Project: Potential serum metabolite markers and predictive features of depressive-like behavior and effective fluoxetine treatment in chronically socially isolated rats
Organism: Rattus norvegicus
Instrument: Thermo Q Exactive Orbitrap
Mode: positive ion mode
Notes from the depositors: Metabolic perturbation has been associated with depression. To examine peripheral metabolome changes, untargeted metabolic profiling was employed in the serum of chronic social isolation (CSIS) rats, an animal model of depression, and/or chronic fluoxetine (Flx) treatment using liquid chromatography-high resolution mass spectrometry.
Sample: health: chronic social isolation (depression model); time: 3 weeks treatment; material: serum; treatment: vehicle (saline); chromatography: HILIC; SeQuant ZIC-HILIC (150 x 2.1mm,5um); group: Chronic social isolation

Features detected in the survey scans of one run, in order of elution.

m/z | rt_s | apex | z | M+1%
88.0755 | 1286 | 1.6e6 | - | -
118.0860 | 1286 | 1.2e6 | - | -
130.1588 | 1286 | 9.3e5 | - | -
178.1223 | 1286 | 5.9e4 | - | -
217.1041 | 1286 | 4.5e4 | - | -
238.0888 | 1286 | 4.4e4 | - | -
180.0654 | 1286 | 2.6e4 | - | -
165.0099 | 1286 | 2.1e4 | - | -
146.1173 | 1286 | 2.1e4 | - | -
121.1010 | 1286 | 2.0e4 | - | -
249.1049 | 1286 | 1.9e4 | - | -
145.0969 | 1286 | 1.8e4 | - | -
90.1041 | 1289 | 3.1e4 | - | -
72.0828 | 1289 | 3.0e4 | - | -
72.0444 | 1289 | 2.8e4 | - | -
84.0572 | 1292 | 3.5e5 | - | -
355.1537 | 1292 | 9.6e4 | 1 | 18
72.0787 | 1292 | 2.7e4 | - | -
132.1016 | 1296 | 6.9e5 | - | -
114.0660 | 1296 | 4.2e5 | - | -
141.1131 | 1296 | 2.9e5 | - | -
102.0547 | 1296 | 2.5e5 | - | -
75.0997 | 1296 | 1.8e5 | - | -
168.1227 | 1296 | 1.8e5 | - | -
100.1119 | 1296 | 1.1e5 | - | -
131.1622 | 1296 | 8.1e4 | - | -
199.1801 | 1296 | 7.7e4 | - | -
238.0863 | 1296 | 4.4e4 | - | -
239.0966 | 1296 | 3.3e4 | - | -
222.0675 | 1296 | 2.8e4 | - | -
122.0598 | 1296 | 2.5e4 | - | -
166.1223 | 1296 | 2.0e4 | - | -
238.1149 | 1296 | 1.8e4 | - | -
238.0818 | 1296 | 1.8e4 | - | -
123.0551 | 1299 | 7.1e5 | - | -
135.0026 | 1302 | 1.2e5 | - | -
158.0962 | 1302 | 9.5e4 | - | -
101.0610 | 1302 | 2.8e4 | - | -
164.9298 | 1302 | 1.8e4 | - | -
137.0707 | 1305 | 3.3e4 | - | -
83.0802 | 1309 | 2.7e4 | - | -
118.0860 | 1312 | 1.0e6 | - | -
102.0548 | 1312 | 2.3e5 | - | -
239.0889 | 1312 | 1.8e4 | - | -
149.0594 | 1312 | 1.8e4 | - | -
104.1068 | 1315 | 9.0e5 | - | -
196.1176 | 1315 | 2.1e4 | - | -
238.0816 | 1315 | 1.8e4 | - | -
227.0835 | 1319 | 3.1e4 | - | -
362.9253 | 1322 | 2.2e4 | - | -
189.1707 | 1325 | 7.9e4 | - | -
174.1347 | 1329 | 8.4e5 | 1 | 6
114.0911 | 1329 | 3.0e5 | - | -
158.9638 | 1329 | 1.0e5 | - | -
163.0305 | 1329 | 3.2e4 | - | -
175.1315 | 1329 | 2.6e4 | - | -
123.0911 | 1329 | 2.1e4 | - | -
157.1081 | 1332 | 4.5e4 | - | -
138.0547 | 1332 | 3.8e4 | - | -
90.0548 | 1335 | 4.4e5 | - | -
141.1132 | 1335 | 2.5e5 | - | -
124.0391 | 1335 | 2.1e5 | - | -
61.0286 | 1335 | 2.1e5 | - | -
123.0805 | 1335 | 4.3e4 | - | -
149.0231 | 1335 | 1.8e4 | - | -
88.0755 | 1339 | 1.5e6 | - | -
114.0660 | 1339 | 3.5e5 | - | -
371.3146 | 1339 | 6.1e4 | - | -
232.1117 | 1339 | 5.2e4 | 1 | 24
106.0860 | 1339 | 2.3e4 | - | -
101.0610 | 1339 | 2.0e4 | - | -
104.1068 | 1342 | 1.2e6 | - | -
118.0861 | 1342 | 9.9e5 | - | -
132.1017 | 1342 | 5.4e5 | - | -
84.0573 | 1342 | 3.9e5 | - | -
102.0548 | 1342 | 2.5e5 | - | -
320.2173 | 1342 | 6.1e4 | - | -
74.0985 | 1342 | 2.3e4 | - | -
105.0698 | 1345 | 2.1e4 | - | -
140.0816 | 1345 | 2.0e4 | - | -
166.1071 | 1345 | 1.8e4 | - | -
208.1328 | 1349 | 1.9e4 | - | -
520.5074 | 1349 | 1.8e4 | - | -
123.0912 | 1352 | 2.2e4 | - | -
83.0576 | 1359 | 3.0e5 | - | -
87.0914 | 1359 | 5.7e4 | - | -
90.0548 | 1362 | 4.2e5 | - | -
251.1594 | 1362 | 5.3e4 | - | -
83.0688 | 1372 | 5.6e4 | - | -
83.0398 | 1372 | 3.5e4 | - | -
83.0804 | 1372 | 3.3e4 | - | -
114.0912 | 1375 | 2.9e5 | - | -
72.0807 | 1375 | 1.7e5 | - | -
111.0915 | 1375 | 4.4e4 | - | -
101.0610 | 1375 | 2.2e4 | - | -
152.0996 | 1375 | 2.1e4 | - | -
294.9381 | 1375 | 1.9e4 | - | -
430.9123 | 1375 | 1.8e4 | - | -
105.0423 | 1379 | 5.8e5 | - | -
189.0730 | 1379 | 5.0e4 | - | -
388.3412 | 1379 | 3.4e4 | - | -
83.0665 | 1382 | 5.7e4 | - | -
83.0432 | 1382 | 1.8e4 | - | -
104.1068 | 1385 | 1.4e6 | - | -
75.0916 | 1392 | 3.1e5 | - | -
144.9819 | 1398 | 8.0e5 | - | -
114.0911 | 1398 | 2.9e5 | - | -
392.2865 | 1398 | 2.2e4 | - | -
174.1122 | 1402 | 1.8e4 | - | -
83.0577 | 1405 | 3.2e5 | - | -
183.1014 | 1405 | 1.8e4 | - | -
141.1132 | 1408 | 2.5e5 | - | -
120.0654 | 1408 | 7.0e4 | - | -
132.9869 | 1408 | 2.4e4 | - | -
88.0756 | 1412 | 1.4e6 | - | -
102.0548 | 1412 | 2.8e5 | - | -
61.0286 | 1412 | 2.0e5 | - | -
140.0014 | 1415 | 1.7e4 | - | -
118.0861 | 1418 | 1.0e6 | - | -
144.9820 | 1418 | 7.9e5 | - | -
64.0159 | 1418 | 7.8e5 | - | -
123.0551 | 1418 | 7.2e5 | 1 | 7
84.0573 | 1418 | 4.0e5 | - | -
74.0600 | 1418 | 3.9e5 | - | -
90.0548 | 1418 | 3.9e5 | - | -
114.0660 | 1418 | 3.3e5 | - | -
130.0861 | 1418 | 3.2e5 | - | -
60.0558 | 1418 | 3.0e5 | - | -
141.1132 | 1418 | 2.4e5 | - | -
194.1173 | 1418 | 2.4e5 | - | -
124.0392 | 1418 | 2.3e5 | - | -
72.0808 | 1418 | 1.8e5 | - | -
89.0708 | 1418 | 8.8e4 | - | -
270.9770 | 1418 | 3.1e4 | - | -
189.0462 | 1418 | 2.1e4 | - | -
187.1261 | 1418 | 2.1e4 | - | -
75.0934 | 1418 | 1.9e4 | - | -
372.3181 | 1418 | 1.8e4 | - | -
148.0754 | 1422 | 1.9e4 | - | -
286.2369 | 1422 | 1.8e4 | - | -
83.0517 | 1428 | 5.5e4 | - | -
125.0150 | 1435 | 2.5e5 | - | -
97.0395 | 1435 | 7.6e4 | - | -
171.1377 | 1435 | 7.0e4 | - | -
228.2318 | 1435 | 5.8e4 | - | -
141.9831 | 1435 | 4.6e4 | - | -
101.0610 | 1435 | 2.5e4 | - | -
134.0710 | 1435 | 2.0e4 | - | -
123.0913 | 1435 | 2.0e4 | - | -
240.1056 | 1438 | 5.7e4 | - | -
90.9765 | 1442 | 1.9e5 | - | -
148.9350 | 1442 | 1.9e4 | - | -
90.0912 | 1445 | 6.7e5 | - | -
74.0600 | 1445 | 4.0e5 | - | -
83.0803 | 1445 | 3.8e4 | - | -
75.0552 | 1445 | 2.4e4 | - | -
116.0704 | 1448 | 4.0e5 | - | -
190.9790 | 1448 | 3.6e5 | - | -
114.0660 | 1448 | 2.9e5 | - | -
192.9760 | 1448 | 1.9e5 | - | -
194.9748 | 1448 | 1.2e5 | - | -
204.9946 | 1448 | 1.1e5 | - | -
206.9915 | 1448 | 6.0e4 | - | -
208.9904 | 1448 | 4.5e4 | - | -
269.2104 | 1448 | 2.3e4 | - | -
83.0497 | 1452 | 4.1e4 | - | -
146.9893 | 1452 | 2.1e4 | - | -
84.0573 | 1458 | 4.1e5 | - | -
114.0912 | 1458 | 3.1e5 | - | -
193.9772 | 1458 | 2.3e4 | - | -
149.9523 | 1458 | 2.1e4 | - | -
104.1068 | 1462 | 1.4e6 | - | -
90.0548 | 1462 | 3.3e5 | - | -
60.0558 | 1462 | 2.9e5 | - | -
141.1132 | 1462 | 2.3e5 | - | -
152.9946 | 1462 | 2.7e4 | - | -
191.9824 | 1462 | 2.0e4 | - | -
193.1432 | 1462 | 1.9e4 | - | -
144.9819 | 1465 | 1.2e6 | - | -
74.0600 | 1465 | 3.5e5 | - | -
141.9580 | 1465 | 7.9e4 | - | -
199.0009 | 1465 | 7.9e4 | - | -
183.9886 | 1465 | 7.3e4 | - | -
153.0107 | 1465 | 5.8e4 | - | -
169.9770 | 1465 | 5.4e4 | - | -
83.0403 | 1465 | 5.1e4 | - | -
198.0041 | 1465 | 4.9e4 | - | -
155.9736 | 1465 | 4.6e4 | - | -
200.9962 | 1465 | 4.3e4 | - | -
238.0268 | 1465 | 3.7e4 | - | -
195.0052 | 1465 | 3.5e4 | - | -
196.0037 | 1465 | 3.3e4 | - | -
167.9983 | 1465 | 2.9e4 | - | -
155.9931 | 1465 | 2.3e4 | - | -
133.0632 | 1465 | 1.8e4 | - | -
192.1379 | 1465 | 1.8e4 | - | -
111.9843 | 1465 | 1.8e4 | - | -
167.1064 | 1465 | 1.8e4 | - | -
282.2784 | 1465 | 1.8e4 | - | -
123.0913 | 1468 | 2.0e4 | - | -
60.0446 | 1472 | 2.8e5 | - | -
83.0807 | 1472 | 4.4e4 | - | -
81.0423 | 1472 | 3.5e4 | - | -
83.0516 | 1481 | 8.7e4 | - | -
151.0350 | 1481 | 5.5e4 | - | -
61.0398 | 1485 | 5.3e5 | - | -
90.0548 | 1488 | 3.7e5 | - | -
105.0423 | 1491 | 9.3e5 | - | -
64.0159 | 1491 | 8.7e5 | - | -
83.0578 | 1491 | 4.9e5 | - | -
83.0554 | 1491 | 9.4e4 | - | -
209.9457 | 1491 | 4.0e4 | - | -
96.0571 | 1498 | 1.8e4 | - | -
105.0422 | 1508 | 7.8e5 | - | -
236.1637 | 1508 | 2.1e4 | - | -
74.0600 | 1511 | 3.6e5 | - | -
114.0660 | 1511 | 2.9e5 | - | -
60.0558 | 1511 | 2.6e5 | - | -
141.1132 | 1511 | 2.2e5 | - | -
75.0997 | 1511 | 1.4e5 | - | -
61.0286 | 1511 | 1.4e5 | - | -
133.0632 | 1511 | 1.9e4 | - | -
123.0912 | 1511 | 1.8e4 | - | -
82.0480 | 1515 | 2.3e5 | - | -
61.0286 | 1521 | 1.3e5 | - | -
132.1017 | 1525 | 5.7e5 | - | -
123.0551 | 1525 | 5.7e5 | - | -
81.0422 | 1525 | 4.0e4 | - | -
133.0630 | 1525 | 2.6e4 | - | -
238.0888 | 1525 | 2.5e4 | - | -
74.0600 | 1528 | 3.2e5 | - | -
83.0517 | 1528 | 8.3e4 | - | -
67.0417 | 1531 | 1.5e5 | - | -
61.0398 | 1535 | 4.7e5 | - | -
84.0573 | 1535 | 4.1e5 | - | -
96.0571 | 1535 | 1.9e4 | - | -
100.0789 | 1538 | 2.6e4 | - | -
83.0392 | 1552 | 3.7e4 | - | -
74.0987 | 1552 | 1.9e4 | - | -
64.0159 | 1555 | 7.4e5 | - | -
84.0573 | 1555 | 4.9e5 | - | -
68.0496 | 1555 | 2.9e4 | - | -
61.0398 | 1558 | 5.7e5 | - | -
82.0526 | 1558 | 2.9e4 | - | -
133.0629 | 1558 | 2.1e4 | - | -
132.1018 | 1565 | 5.5e5 | - | -
74.0600 | 1568 | 2.4e5 | - | -
238.1036 | 1575 | 4.4e4 | - | -
104.1068 | 1579 | 1.5e6 | - | -
84.0573 | 1579 | 4.8e5 | - | -
60.0559 | 1579 | 1.9e5 | - | -
132.1017 | 1582 | 6.6e5 | - | -
88.0391 | 1585 | 3.7e5 | - | -
67.0417 | 1585 | 2.0e5 | - | -
96.0572 | 1592 | 2.1e4 | - | -
192.9441 | 1592 | 1.9e4 | - | -
130.1589 | 1595 | 5.4e5 | - | -
123.0551 | 1595 | 4.7e5 | - | -
165.9252 | 1595 | 3.4e4 | - | -
300.2009 | 1595 | 2.0e4 | - | -
135.0789 | 1595 | 1.9e4 | - | -
83.0520 | 1599 | 7.9e4 | - | -
132.1018 | 1602 | 6.7e5 | - | -
84.0573 | 1612 | 5.9e5 | - | -
67.0417 | 1612 | 2.3e5 | - | -
83.0803 | 1612 | 4.3e4 | - | -
86.0234 | 1612 | 3.2e4 | - | -
420.3311 | 1612 | 2.2e4 | - | -
141.1133 | 1615 | 2.0e5 | - | -
83.0806 | 1619 | 5.0e4 | - | -
344.2272 | 1619 | 1.9e4 | - | -
74.0964 | 1622 | 1.3e6 | - | -
61.0398 | 1622 | 6.2e5 | - | -
106.0524 | 1622 | 5.5e4 | - | -
133.0633 | 1622 | 2.8e4 | - | -
240.1055 | 1622 | 2.3e4 | - | -
134.0711 | 1622 | 1.8e4 | - | -
84.0806 | 1626 | 7.0e5 | - | -
60.0446 | 1626 | 4.7e5 | - | -
130.0861 | 1626 | 3.2e5 | - | -
67.0417 | 1626 | 2.3e5 | - | -
83.0552 | 1626 | 8.9e4 | - | -
200.2370 | 1626 | 2.5e4 | - | -
352.3202 | 1626 | 2.2e4 | - | -
87.0997 | 1629 | 1.8e4 | - | -
104.1068 | 1639 | 1.3e6 | - | -
108.0680 | 1639 | 3.7e5 | - | -
110.5215 | 1639 | 2.2e4 | - | -
84.0806 | 1642 | 6.8e5 | - | -
66.0339 | 1642 | 1.3e5 | - | -
76.0393 | 1642 | 4.6e4 | - | -
230.2475 | 1642 | 1.9e4 | - | -
88.0392 | 1646 | 3.6e5 | - | -
88.0391 | 1653 | 4.7e5 | - | -
83.0516 | 1653 | 1.1e5 | - | -
100.0788 | 1653 | 2.9e4 | - | -
84.0572 | 1656 | 6.2e5 | - | -
64.0159 | 1656 | 5.1e5 | - | -
133.0628 | 1656 | 2.5e4 | - | -
111.0200 | 1656 | 2.5e4 | - | -
240.1054 | 1656 | 1.8e4 | - | -
91.0583 | 1656 | 1.8e4 | - | -
82.0653 | 1656 | 1.7e4 | - | -
132.1017 | 1659 | 8.2e5 | - | -
60.0446 | 1659 | 7.9e5 | - | -
116.0704 | 1659 | 4.6e5 | - | -
60.0558 | 1659 | 1.4e5 | - | -
83.0529 | 1659 | 7.7e4 | - | -
100.0721 | 1659 | 3.8e4 | - | -
83.0576 | 1663 | 7.5e5 | - | -
61.0399 | 1663 | 6.2e5 | - | -
83.0540 | 1663 | 9.5e4 | - | -
60.0446 | 1673 | 9.0e5 | - | -
180.0216 | 1673 | 9.8e4 | - | -
81.0480 | 1673 | 2.4e4 | - | -
144.9820 | 1676 | 1.4e6 | - | -
118.0861 | 1676 | 9.9e5 | - | -
88.0391 | 1676 | 5.4e5 | 1 | 4
108.0680 | 1676 | 3.7e5 | - | -
83.0804 | 1676 | 7.5e4 | - | -
61.0286 | 1676 | 6.4e4 | - | -
157.0057 | 1676 | 3.6e4 | - | -
133.0632 | 1676 | 2.6e4 | - | -
94.0651 | 1676 | 1.9e4 | - | -
106.0524 | 1679 | 5.6e4 | - | -
229.1987 | 1679 | 1.9e4 | - | -
124.0886 | 1683 | 4.4e4 | - | -
228.0071 | 1683 | 1.9e4 | - | -
109.5214 | 1690 | 3.8e4 | - | -
61.0479 | 1693 | 3.5e4 | - | -
83.0680 | 1696 | 1.2e5 | - | -
83.0395 | 1696 | 5.4e4 | - | -
89.0791 | 1696 | 1.8e4 | - | -
110.0199 | 1700 | 4.5e5 | - | -
154.9900 | 1700 | 1.9e5 | - | -
141.9831 | 1700 | 4.9e4 | - | -
174.9531 | 1700 | 3.3e4 | - | -
89.5065 | 1700 | 3.3e4 | - | -
183.0096 | 1700 | 3.0e4 | - | -
191.9617 | 1700 | 2.9e4 | - | -
137.9982 | 1700 | 2.1e4 | - | -
205.0168 | 1700 | 1.9e4 | - | -
84.0806 | 1703 | 8.6e5 | - | -
64.0160 | 1703 | 3.3e5 | - | -
83.0397 | 1703 | 6.3e4 | - | -
61.0398 | 1706 | 7.7e5 | - | -
83.0518 | 1706 | 1.4e5 | - | -
130.5332 | 1706 | 4.3e4 | - | -
83.0757 | 1706 | 4.3e4 | - | -
758.5661 | 1706 | 3.9e4 | - | -
186.9807 | 1706 | 3.6e4 | - | -
810.5969 | 1706 | 2.5e4 | - | -
80.0325 | 1706 | 2.3e4 | - | -
95.0561 | 1706 | 2.1e4 | - | -
105.0445 | 1706 | 2.1e4 | - | -
132.1043 | 1706 | 1.9e4 | - | -
60.0446 | 1710 | 1.4e6 | 1 | 3
118.0861 | 1710 | 9.2e5 | - | -
84.0573 | 1710 | 9.1e5 | - | -
132.1017 | 1710 | 7.5e5 | - | -
146.9801 | 1710 | 6.6e5 | - | -
74.0964 | 1710 | 5.9e5 | - | -
88.0391 | 1710 | 5.7e5 | - | -
116.0704 | 1710 | 5.2e5 | - | -
123.0853 | 1710 | 3.9e5 | - | -
130.0861 | 1710 | 3.8e5 | - | -
138.9951 | 1710 | 2.8e5 | 1 | 4
101.0708 | 1710 | 1.7e5 | - | -
213.9826 | 1710 | 1.3e5 | - | -
390.3358 | 1710 | 1.2e5 | 1 | 28
172.9560 | 1710 | 9.3e4 | - | -
128.1068 | 1710 | 6.7e4 | - | -
103.9551 | 1710 | 5.4e4 | - | -
110.5216 | 1710 | 5.1e4 | - | -
82.0527 | 1710 | 4.9e4 | - | -
131.5334 | 1710 | 4.9e4 | - | -
133.0632 | 1710 | 4.3e4 | - | -
215.9794 | 1710 | 3.8e4 | - | -
199.9750 | 1710 | 3.2e4 | - | -
138.0661 | 1710 | 2.4e4 | - | -
132.5310 | 1710 | 2.4e4 | - | -
256.1750 | 1710 | 2.3e4 | - | -
241.0013 | 1710 | 2.3e4 | - | -
782.5660 | 1710 | 2.2e4 | - | -
328.9147 | 1710 | 2.1e4 | - | -
136.9998 | 1710 | 1.9e4 | - | -
86.0962 | 1713 | 4.3e5 | 1 | 7
83.0750 | 1713 | 4.6e4 | - | -
100.0790 | 1713 | 3.9e4 | - | -
109.0223 | 1713 | 3.5e4 | - | -
82.0652 | 1713 | 1.8e4 | - | -
83.0449 | 1717 | 4.3e4 | - | -
111.0201 | 1720 | 2.5e4 | - | -
369.3545 | 1720 | 2.3e4 | - | -
84.0573 | 1723 | 7.6e5 | 1 | 7
201.9906 | 1727 | 3.4e4 | - | -
94.0651 | 1727 | 3.3e4 | - | -
60.0446 | 1730 | 1.4e6 | - | -
61.0398 | 1730 | 8.1e5 | - | -
83.1097 | 1730 | 3.3e4 | - | -
